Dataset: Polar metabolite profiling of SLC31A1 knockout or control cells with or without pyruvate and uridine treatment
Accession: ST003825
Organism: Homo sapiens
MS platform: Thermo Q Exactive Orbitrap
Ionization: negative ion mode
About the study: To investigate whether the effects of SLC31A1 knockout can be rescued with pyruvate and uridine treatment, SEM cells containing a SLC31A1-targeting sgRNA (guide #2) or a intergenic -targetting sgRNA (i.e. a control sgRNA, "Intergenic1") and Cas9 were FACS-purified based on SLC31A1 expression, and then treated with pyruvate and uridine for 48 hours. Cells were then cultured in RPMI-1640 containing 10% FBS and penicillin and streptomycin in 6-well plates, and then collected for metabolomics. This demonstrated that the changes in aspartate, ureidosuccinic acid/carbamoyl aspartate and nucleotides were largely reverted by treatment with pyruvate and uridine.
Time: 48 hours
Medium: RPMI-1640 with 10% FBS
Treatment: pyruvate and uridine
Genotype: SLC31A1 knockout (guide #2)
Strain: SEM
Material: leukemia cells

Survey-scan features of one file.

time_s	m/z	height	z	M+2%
916	258.921	1.6e5	-	-
919	111.009	5.5e5	-	-
922	135.030	1.3e6	-	-
922	147.030	7.5e5	-	-
922	99.009	4.9e5	-	-
925	112.988	1.6e5	-	-
928	363.977	2.9e5	1	-
928	406.903	1.5e5	-	-
936	111.009	5.3e5	-	-
936	117.019	4.6e5	-	-
937	123.999	2.6e5	-	-
947	381.988	1.2e5	-	-
954	112.988	1.4e5	-	-
959	533.059	8.7e4	1	-
959	425.971	7.9e4	-	-
961	99.009	4.8e5	-	-
961	173.958	7.8e4	-	-
964	166.054	9.9e4	-	-
965	232.925	1.4e5	-	-
967	111.009	4.8e5	-	-
968	99.009	4.2e5	-	-
971	154.947	3.0e5	-	-
975	123.999	2.5e5	-	-
976	172.958	7.6e5	-	-
976	112.988	1.7e5	-	-
976	314.886	9.3e4	-	-
978	99.009	4.4e5	-	-
979	328.925	2.0e5	1	-
982	357.011	7.3e4	-	-
982	111.009	4.9e5	-	-
982	237.125	1.1e5	-	-
989	117.019	4.2e5	-	-
992	96.977	1.2e5	-	-
995	111.009	4.8e5	-	-
995	117.019	4.3e5	-	-
998	250.948	1.5e5	-	-
998	112.988	1.4e5	-	-
1004	111.009	4.7e5	-	-
1004	99.009	4.2e5	-	-
1006	117.019	4.5e5	-	-
1006	112.988	1.1e5	-	-
1010	112.988	1.4e5	-	-
1010	119.035	1.1e5	-	-
1015	99.009	4.0e5	-	-
1017	112.988	1.2e5	-	-
1024	111.009	4.5e5	-	-
1024	117.019	4.1e5	-	-
1024	112.988	1.3e5	-	-
1031	154.960	1.0e5	-	-
1032	99.009	4.5e5	-	-
1033	365.993	1.7e5	-	-
1035	145.014	6.4e5	-	-
1037	147.030	6.4e5	-	-
1037	111.009	4.6e5	-	-
1037	172.970	1.1e5	-	-
1038	204.913	7.9e4	-	-
1040	123.999	2.2e5	-	-
1041	99.009	3.8e5	-	-
1041	180.958	9.3e4	-	-
1044	254.919	8.9e4	-	-
1045	94.993	2.7e5	-	-
1045	100.986	1.9e5	-	-
1046	246.930	7.6e4	-	-
1048	99.009	4.5e5	-	-
1049	244.906	9.3e4	-	-
1049	310.878	8.2e4	-	-
1051	117.019	4.9e5	-	-
1051	111.009	4.5e5	-	-
1051	112.988	1.4e5	-	-
1058	120.972	1.2e5	-	-
1060	200.957	1.1e5	-	-
1060	944.028	1.0e5	-	-
1060	112.999	7.6e4	-	-
1061	115.004	1.5e5	-	-
1061	966.017	1.0e5	-	-
1061	123.056	9.7e4	-	-
1061	697.110	9.2e4	-	-
1063	226.018	1.5e6	-	-
1063	91.639	1.2e5	-	-
1063	297.914	8.7e4	-	-
1063	285.990	7.7e4	-	-
1063	222.916	7.5e4	-	-
1064	180.926	5.4e5	-	-
1064	228.943	3.5e5	-	-
1064	225.969	2.3e5	-	-
1064	372.894	1.8e5	-	-
1064	931.028	1.1e5	-	-
1064	350.929	8.0e4	-	-
1064	458.909	7.7e4	-	-
1065	286.891	3.8e5	-	-
1065	248.895	1.7e5	-	-
1066	82.975	7.5e5	-	-
1066	220.919	1.9e5	-	-
1066	140.934	1.9e5	-	-
1066	646.791	1.1e5	-	-
1067	246.898	4.4e5	-	-
1067	162.953	6.5e5	-	-
1067	228.943	4.7e5	-	-
1067	633.798	4.2e5	-	-
1067	739.762	4.0e5	-	-
